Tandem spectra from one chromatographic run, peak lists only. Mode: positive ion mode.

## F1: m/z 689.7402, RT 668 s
strong (>30%): 686.1239 686.4540 686.7937 687.1328 687.4717
medium (5-30%): 117.0943 158.9685 175.1357 216.9264 226.9541 380.2504 389.2533 438.2896 447.2885 467.3076 525.3522 554.3775 686.6559 687.8096 687.9724 688.1336 688.2206

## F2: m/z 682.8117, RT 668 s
strong (>30%): 680.9636 681.2144
medium (5-30%): 87.0484 117.0958 175.1340 203.1294 371.2449 409.2633 447.2910 452.2895 467.3107 474.3130 475.2893 496.3288 497.3307 525.3535 583.3859 584.3928 670.4556 679.4613 680.4643 680.7169

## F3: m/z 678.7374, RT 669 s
strong (>30%): 676.9647 677.2151
medium (5-30%): 87.0476 158.9713 175.1377 233.1834 389.2494 409.2655 467.3185 467.8055 505.3356 518.3453 525.3536 554.3764 554.8754 583.3907 584.3826 612.4156 612.9116 675.4448 676.4456 677.1182

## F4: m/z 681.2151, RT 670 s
strong (>30%): 681.2126
medium (5-30%): 87.0478 99.0849 117.0948 157.1238 175.1369 203.1293 351.2278 380.2467 389.2520 409.2650 438.2913 467.3002 467.8148 496.3332 505.3349 621.4174 677.7100 677.9633 678.4042 678.4483 679.4603

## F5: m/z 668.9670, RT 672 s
strong (>30%): 158.9676 226.9554 665.9612 666.2054 666.4561 666.7035 666.7693 666.9489 667.1049 667.4550
medium (5-30%): 87.0503 90.9809 99.0853 350.2194 352.8321 409.2751 431.2835 438.2944 447.2981 504.3277 667.2089 667.3965

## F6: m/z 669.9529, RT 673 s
strong (>30%): 226.9553 666.4626 669.9464
medium (5-30%): 87.0474 115.0824 158.9697 380.2557 409.2674 438.2938 489.3247 496.3300 518.3510 540.3585 554.3813 649.4399 666.2008 666.7158 666.7745 666.9592 667.1147 667.4470 667.7831

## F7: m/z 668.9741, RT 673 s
strong (>30%): 87.0492 226.9554 665.9591 666.2056 666.4612 666.7126 667.1202 667.4525
medium (5-30%): 90.9818 108.0903 158.9688 352.8369 409.2739 417.2719 438.2898 446.2850 467.3152 525.3645 554.3730 562.3808 666.7767 666.9548

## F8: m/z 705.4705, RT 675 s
strong (>30%): 226.9561 702.9791 703.2288 703.4797 705.4667
medium (5-30%): 87.0488 99.0844 115.0784 117.0960 158.9710 175.1362 233.1769 389.2540 409.2699 438.7940 467.3170 496.3302 525.3549 612.4074 702.7303 703.7329 703.9688

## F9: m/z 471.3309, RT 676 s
strong (>30%): 471.3311
weak (<5%): 135.0085

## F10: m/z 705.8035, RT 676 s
strong (>30%): 226.9533 705.8010
medium (5-30%): 87.0489 117.0964 158.9682 175.1365 389.2526 409.2703 438.2881 496.3346 505.3370 525.8578 583.3960 591.3757 612.4154 670.4614 702.4752 702.7305 702.9769 703.2245 703.4786 703.7271

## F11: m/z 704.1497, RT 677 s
strong (>30%): 87.0485 117.0951 226.9546 409.2664
medium (5-30%): 81.0366 158.9695 203.1280 233.1806 261.1756 371.2430 380.2444 438.2954 467.3127 489.3266 496.3354 525.3482 554.3725 583.3992 612.4239 649.4243 670.4546 702.4805

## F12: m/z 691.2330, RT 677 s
strong (>30%): 108.0912 117.0949 226.9548 389.2447 409.2704 438.2902 447.2928 467.3065 496.8385 525.3550 525.8653 554.3789 554.8716 583.3955 670.9612 687.8101 687.9685 688.2264 688.4743 688.7264 688.9711 689.4462

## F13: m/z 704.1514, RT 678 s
strong (>30%): 87.0490 117.0966 175.1375 226.9561 525.3557 679.4691
medium (5-30%): 81.0335 158.9691 203.1319 233.1797 294.9447 362.9266 416.2714 417.2531 438.2881 489.8333 496.3274 505.3357 583.3952 641.4302 641.9398 690.1345

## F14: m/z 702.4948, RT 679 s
strong (>30%): 87.0497 117.0946 226.9544 409.2707 698.9565 699.4678
medium (5-30%): 81.0370 90.9845 115.0792 158.9698 175.1368 203.1279 215.1532 229.1467 233.1792 261.1716 362.9308 438.2890 467.3151 496.3402 554.3774 690.4643

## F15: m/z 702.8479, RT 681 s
strong (>30%): 87.0492 117.0951 203.1300 226.9555
medium (5-30%): 81.0376 99.0868 115.0786 157.1272 158.9677 175.1363 233.1797 341.1985 362.9307 417.2499 438.2900 467.3121 475.2914 496.3377 533.3331 554.3680 690.8040 699.4738

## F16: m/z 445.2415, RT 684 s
strong (>30%): 445.2436
medium (5-30%): 158.9697 341.1964 399.2364 400.2473 443.3368

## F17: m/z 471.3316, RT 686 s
strong (>30%): 471.3324

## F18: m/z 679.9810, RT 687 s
strong (>30%): 677.2193 677.4124 677.4623 677.7205 678.4189
medium (5-30%): 226.9529 380.2494 409.2724 447.2936 460.3062 467.3150 496.3349 497.3336 525.3583 525.8585 554.3810 612.9257 613.4142 641.4321 676.9628 677.9717 678.2078

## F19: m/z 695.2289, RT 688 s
strong (>30%): 175.1391 216.9270 226.9555 380.2481 438.2939 467.3087 554.3741 691.9753 692.2254 692.4777 692.7233 695.2268
medium (5-30%): 371.2439 409.2743 409.7724 496.3309 525.3449 525.8618 583.3871 612.4162 680.9572 692.9761

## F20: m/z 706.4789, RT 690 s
strong (>30%): 226.9541 706.4792
medium (5-30%): 87.0491 117.0939 158.9705 351.2239 380.2488 429.2844 438.2914 467.3144 496.3338 496.8361 505.3371 525.3512 554.8718 612.4214 670.4593 702.9854 703.2323 703.4772 703.7263 704.4703

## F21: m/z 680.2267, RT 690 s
strong (>30%): 676.9591 677.2141 677.4061 677.4661 677.7152 678.4106
medium (5-30%): 115.0805 158.9665 218.9236 226.9559 409.2753 438.2955 447.2962 467.3045 496.3220 554.3643 555.3785 584.3868 612.4099 666.1970 666.4657 677.9705

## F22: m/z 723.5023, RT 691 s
strong (>30%): 87.0493 117.0958 175.1369 200.1227 203.1332 226.9553 505.3403 707.0018
medium (5-30%): 216.9278 359.2117 380.2469 381.2463 467.8118 612.4139 656.4372 706.4657 706.7516 709.5121 720.5037 720.8259 720.9974 721.5048

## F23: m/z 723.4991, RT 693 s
strong (>30%): 87.0492 117.0952 203.1309 226.9566 706.4831
medium (5-30%): 186.1277 200.1231 216.9233 261.1721 341.1965 467.3087 496.3227 505.3253 533.3353 591.3752 612.9156 709.4619 709.8106 710.4835 720.4906 720.9924 721.5013

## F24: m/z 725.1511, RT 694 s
strong (>30%): 725.1516
medium (5-30%): 87.0485 117.0950 175.1369 200.1236 203.1285 226.9547 475.2878 496.3305 706.4728 706.7366 706.9857 709.4942
weak (<5%): 115.0800 157.1258 216.9243 261.1699 409.2693 446.2924 447.2924 612.4107 627.3569

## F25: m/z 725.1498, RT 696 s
strong (>30%): 87.0487 725.1481
medium (5-30%): 117.0946 186.1275 200.1256 203.1311 226.9549 229.1454 233.1725 291.2163 409.2710 706.9808 709.4810
weak (<5%): 175.1360 261.1677 389.2508 417.2464 475.2856 591.3763 706.7260 707.4570 709.8130

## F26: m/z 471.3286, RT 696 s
strong (>30%): 471.3289
weak (<5%): 90.9804 469.3518

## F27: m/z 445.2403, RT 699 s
strong (>30%): 399.2343 445.2403
medium (5-30%): 90.9816 158.9698 175.0359 176.0676 240.9192 318.0568 341.1919 400.2388 443.2942 443.3370

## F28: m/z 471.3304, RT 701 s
strong (>30%): 471.3299
weak (<5%): 129.9933

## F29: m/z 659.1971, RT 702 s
strong (>30%): 659.1954
medium (5-30%): 226.9556 351.2276 380.2528 389.2569 409.2665 409.7716 424.2683 438.2903 467.3073 496.3315 554.3667 583.3985 583.9099 621.4106 651.4364

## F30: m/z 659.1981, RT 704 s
strong (>30%): 659.1978
medium (5-30%): 117.0964 158.9674 216.9249 226.9552 380.2441 389.2528 409.2657 409.7668 438.2907 447.2961 467.3178 482.3228 496.3315 525.3494 525.8531 603.4126
weak (<5%): 429.2870

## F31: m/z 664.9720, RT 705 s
strong (>30%): 158.9676 226.9560
medium (5-30%): 87.0486 90.9828 175.1353 324.9001 409.2730 429.2837 438.2917 467.3128 496.3259 497.3322 525.3536 554.8698 583.3895 583.8924 621.4050 661.4282 661.7866 662.1193 662.4488 663.4022

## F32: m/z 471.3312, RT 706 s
strong (>30%): 471.3292
weak (<5%): 132.9878 134.0233 336.0700

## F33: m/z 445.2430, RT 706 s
strong (>30%): 445.2428
medium (5-30%): 90.9806 175.0394 176.0719 341.1932 399.2337 443.3008 443.3347

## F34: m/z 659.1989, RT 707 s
strong (>30%): 659.2009
medium (5-30%): 90.9809 158.9675 218.9247 226.9530 371.2434 496.3318 554.8751 583.3992 656.4536
weak (<5%): 467.3135 554.3792

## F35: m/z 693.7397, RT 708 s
strong (>30%): 87.0488 115.0802 216.9280 226.9566 233.1771 409.7734 438.2855 496.3262 496.8419 505.3346 525.3474 526.3455 554.3716 583.3945 583.8985 691.4661 691.7191 691.9715
medium (5-30%): 313.2047 467.8143 641.9402 642.4365

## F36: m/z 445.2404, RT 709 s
strong (>30%): 399.2349 445.2417
medium (5-30%): 90.9802 172.9859 175.0363 176.0686 318.0631 400.2413 443.3010 443.3403

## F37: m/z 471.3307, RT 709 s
strong (>30%): 471.3293
weak (<5%): 135.0045

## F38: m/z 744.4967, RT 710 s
strong (>30%): 744.4991
medium (5-30%): 87.0497 117.0949 158.9689 200.1219 203.1313 226.9523 229.1448 270.9799 319.2111 417.2447 510.3226 707.4575 724.2592 728.8218 741.4996 742.5026 742.7648
weak (<5%): 621.4120 684.9714 728.5126 729.1715

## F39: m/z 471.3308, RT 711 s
strong (>30%): 471.3298
medium (5-30%): 135.0068 469.3157
weak (<5%): 175.0337

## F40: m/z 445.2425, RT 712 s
strong (>30%): 445.2422
medium (5-30%): 90.9817 158.9665 175.0381 176.0664 341.1927 399.2355 400.2482 443.2984 443.3346

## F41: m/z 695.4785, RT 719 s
strong (>30%): 695.4753
medium (5-30%): 87.0487 158.9656 226.9538 380.2503 389.2525 435.2843 438.2820 438.7940 467.3089 467.8101 496.3198 525.3486 554.3746 554.8690 555.3680 583.3919 612.4164 612.9204 691.9736 692.2231 692.4674

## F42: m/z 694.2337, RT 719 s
strong (>30%): 117.0954 158.9670 216.9182 226.9537 352.9020 380.2507 409.2691 409.7674 439.2853 467.3071 554.3721 554.8824 612.9088 621.4164 691.4606 691.7170 691.9318 691.9780 692.2159 692.4670
medium (5-30%): 454.9727 642.4330

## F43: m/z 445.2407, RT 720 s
strong (>30%): 445.2447
medium (5-30%): 107.9721 158.9665 172.0382 176.0692 226.9465 318.0530 399.2371 400.2431 443.3340

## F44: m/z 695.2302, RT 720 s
strong (>30%): 226.9555 691.7264 691.9706 695.2325
medium (5-30%): 87.0496 99.0873 117.0967 158.9701 216.9264 380.2468 438.2906 467.3098 467.8138 496.8382 554.3768 554.8711 583.8960 612.4184 679.4695 691.4742 692.2291 692.4754

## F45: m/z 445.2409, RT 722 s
strong (>30%): 445.2428
medium (5-30%): 90.9815 175.0396 176.0702 341.1982 399.2402 400.2316 442.3214 443.2953 443.3330

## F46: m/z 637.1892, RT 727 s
strong (>30%): 158.9673 226.9542 637.1890
medium (5-30%): 87.0503 90.9807 342.2235 380.2537 409.7748 447.2906 458.8375 467.3121 496.3351 633.4382 635.4028

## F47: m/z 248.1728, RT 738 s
strong (>30%): 124.0912
medium (5-30%): 107.0655 125.0936 148.0909 165.1165

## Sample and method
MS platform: impact
Run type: blank
Method: LC-MS C18 positive ESI, maXis Impact
Accession: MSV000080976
